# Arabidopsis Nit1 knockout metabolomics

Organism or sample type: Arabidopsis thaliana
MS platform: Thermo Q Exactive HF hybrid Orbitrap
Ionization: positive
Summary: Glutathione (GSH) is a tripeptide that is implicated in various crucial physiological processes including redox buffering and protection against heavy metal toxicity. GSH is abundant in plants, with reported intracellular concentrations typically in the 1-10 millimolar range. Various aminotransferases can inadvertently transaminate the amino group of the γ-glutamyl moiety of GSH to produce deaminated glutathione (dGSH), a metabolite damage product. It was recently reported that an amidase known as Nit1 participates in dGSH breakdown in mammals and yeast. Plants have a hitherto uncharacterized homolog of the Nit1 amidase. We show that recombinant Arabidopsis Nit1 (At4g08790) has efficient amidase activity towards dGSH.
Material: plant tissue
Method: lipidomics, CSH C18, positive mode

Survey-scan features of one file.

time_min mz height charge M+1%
6.29 810.601 1.6e6 1 47
6.29 760.699 1.5e6 1 47
6.29 866.589 9.1e5 - -
6.29 800.661 7.3e5 1 61
6.29 848.660 6.9e5 1 54
6.29 812.694 5.8e5 1 75
6.29 822.644 4.7e5 1 60
6.29 737.622 3.4e6 1 55
6.29 789.617 2.1e6 1 66
6.29 907.534 1.6e6 1 58
6.31 631.471 4.1e6 1 39
6.31 593.515 3.7e6 1 36
6.31 152.632 2.7e6 - -
6.31 681.625 1.9e6 - -
6.31 152.636 1.8e6 - -
6.31 552.515 1.4e6 1 38
6.31 263.237 1.3e6 1 8
6.31 152.883 1.2e6 - -
6.31 849.275 1.1e6 1 63
6.31 848.273 9.6e5 - -
6.31 683.484 9.4e5 - -
6.31 666.604 8.9e5 1 50
6.31 153.871 7.8e5 - -
6.31 152.887 7.6e5 - -
6.31 663.454 5.6e5 - -
6.31 532.440 5.5e5 1 17
6.31 753.618 5.1e5 1 63
6.31 791.624 4.9e5 - -
6.31 153.875 4.8e5 - -
6.31 750.667 4.6e5 - -
6.34 867.543 2.3e6 1 71
6.34 156.113 9.8e5 - -
6.34 931.596 8.7e5 1 77
6.34 673.456 8.0e5 1 48
6.39 301.141 3.6e6 1 16
6.39 413.267 9.7e5 1 23
6.40 878.670 2.6e6 1 49
6.40 856.689 1.8e6 1 53
6.40 664.589 1.3e6 1 49
6.40 131.163 1.3e6 - -
6.40 853.658 1.2e6 - -
6.40 657.487 7.6e5 1 31
6.40 601.519 7.5e5 1 45
6.40 191.071 6.0e5 - -
6.40 816.550 5.6e5 - -
6.40 130.065 4.6e5 - -
6.40 830.673 2.1e6 1 59
6.40 798.602 7.8e5 1 66
6.42 794.568 2.7e6 1 50
6.42 852.655 2.6e6 - -
6.42 866.665 1.0e6 1 60
6.42 887.568 5.8e5 - -
6.42 769.487 5.2e5 1 52
6.42 822.565 5.2e5 1 47
6.42 840.649 2.2e6 1 54
6.42 892.609 1.2e6 1 46
6.42 748.661 1.2e6 1 50
6.44 891.565 2.0e6 1 35
6.45 545.509 3.1e6 1 49
6.45 214.080 1.7e6 - -
6.47 552.514 1.1e6 1 52
6.47 223.382 9.8e5 2 35
6.47 980.649 8.5e5 1 71
6.47 652.672 8.5e5 1 57
6.47 1000.737 7.7e5 1 77
6.47 223.632 7.6e5 - -
6.47 223.389 6.6e5 2 29
6.47 223.639 5.3e5 - -
6.47 554.449 4.5e5 1 38
6.47 214.074 6.1e5 - -
6.49 875.569 5.0e5 - -
6.52 163.133 1.8e6 - -
6.53 568.428 3.7e6 - -
6.53 664.587 9.2e5 1 38
6.53 862.618 8.2e5 1 66
6.53 820.550 6.6e5 - -
6.53 619.530 5.3e5 1 44
6.53 880.630 6.6e5 1 86
6.55 662.573 3.6e6 1 41
6.55 324.217 3.2e6 1 19
6.55 667.528 2.3e6 1 49
6.55 696.591 2.0e6 1 48
6.55 858.623 1.7e6 1 52
6.55 854.665 1.6e6 1 49
6.55 781.582 1.5e6 1 46
6.55 730.651 1.3e6 1 58
6.55 413.267 1.2e6 1 24
6.55 782.645 1.0e6 1 57
6.55 892.605 5.4e5 1 43
6.55 776.626 5.0e5 1 34
6.55 679.568 5.0e5 1 47
6.55 701.549 5.0e5 1 66
6.55 663.455 4.5e5 - -
6.56 679.619 2.2e6 - -
6.56 737.622 1.1e6 1 58
6.57 679.432 2.0e6 1 51
6.58 805.613 4.7e5 1 64
6.58 824.617 2.3e6 1 54
6.58 1029.702 6.1e5 1 75
6.58 434.825 5.9e5 2 65
6.58 846.600 5.8e5 1 50
6.58 868.642 4.6e5 1 48
6.59 214.074 6.1e5 - -
6.60 141.001 3.8e6 - -
6.60 131.163 1.7e6 - -
6.60 363.269 1.4e6 1 29
6.60 748.661 9.2e5 1 43
6.60 410.778 8.7e5 - -
6.61 214.106 6.1e5 - -
6.62 654.604 3.5e6 1 50
6.62 702.602 3.4e6 1 44
6.62 848.660 1.8e6 1 57
6.62 676.586 1.5e6 1 52
6.62 826.677 1.5e6 1 57
6.62 820.585 1.1e6 1 59
6.62 800.659 1.1e6 1 63
6.62 807.595 6.0e5 1 47
6.62 842.565 4.9e5 - -
6.62 562.535 1.5e6 1 51
6.62 695.614 1.2e6 1 60
6.62 327.305 7.7e5 1 32
6.62 822.644 7.7e5 1 51
6.62 585.501 6.9e5 1 49
6.62 285.258 5.2e5 - -
6.62 608.578 5.0e5 1 51
6.64 214.102 1.3e6 - -
6.64 735.607 4.8e5 1 55
6.65 624.557 1.7e6 1 35
6.65 629.512 1.0e6 1 50
6.65 171.149 4.6e5 - -
6.67 788.609 6.6e5 - -
6.67 1147.328 4.9e5 - -
6.69 812.693 4.4e6 1 59
6.69 766.653 2.6e6 - -
6.69 805.589 1.4e6 1 55
6.69 811.672 1.4e6 - -
6.69 1029.702 1.3e6 1 61
6.69 407.368 9.8e5 1 35
6.69 531.421 7.5e5 1 27
6.69 667.545 7.3e5 1 60
6.69 339.305 7.3e5 1 31
6.69 475.431 7.2e5 1 38
6.69 151.076 6.6e5 - -
6.69 271.242 5.2e5 - -
6.69 748.615 4.6e5 - -
6.69 983.260 4.6e5 1 64
6.70 767.632 3.1e6 1 63
6.70 191.107 2.1e6 - -
6.70 580.546 8.1e5 - -
6.70 1024.749 7.9e5 1 83
6.70 599.483 7.8e5 1 58
6.70 489.374 7.1e5 1 43
6.70 205.123 5.9e5 - -
6.70 395.368 5.0e5 1 37
6.70 557.436 4.6e5 1 54
6.70 480.514 4.5e6 1 35
6.70 679.619 2.2e6 - -
6.70 367.268 4.6e5 - -
6.71 892.686 3.4e6 1 50
6.71 697.629 6.1e5 - -
6.71 834.600 4.9e5 1 56
6.72 812.618 3.5e6 1 57
6.72 708.651 8.0e5 1 44
6.72 693.565 4.7e5 1 50
6.72 576.536 3.8e6 1 40
6.72 419.352 1.9e6 1 28
6.72 531.477 1.5e6 1 39
6.72 816.648 9.8e5 1 60
6.72 137.123 7.4e5 - -
6.72 553.461 4.8e5 1 50
6.73 570.439 7.4e5 1 9
6.73 692.599 5.4e5 1 37
6.73 575.516 4.7e5 - -
6.75 698.631 1.5e6 1 41
6.75 786.603 6.8e5 1 50
6.75 165.128 6.7e5 - -
6.75 850.597 6.1e5 - -
6.75 695.614 5.5e5 1 66
6.75 730.651 5.1e5 1 53
6.75 211.168 4.5e5 - -
6.77 586.541 4.5e6 1 41
6.77 907.596 3.5e6 1 62
6.77 551.504 3.5e6 1 37
6.77 891.540 1.3e6 1 58
6.77 882.645 4.6e5 - -
6.78 1160.004 6.5e5 1 65
6.78 614.573 5.0e5 1 46
6.80 478.390 1.1e6 - -
6.80 924.630 4.7e5 1 46
6.81 436.343 8.3e5 - -
6.82 579.583 5.1e5 1 40
6.82 791.631 4.7e5 1 49
6.83 693.565 2.4e6 1 40
6.83 214.100 9.4e5 - -
6.83 751.639 7.7e5 1 43
6.83 350.255 7.5e5 - -
6.83 786.675 7.4e5 1 49
6.83 829.657 6.8e5 1 76
6.83 456.421 5.9e5 1 31
6.83 653.572 4.9e5 1 46
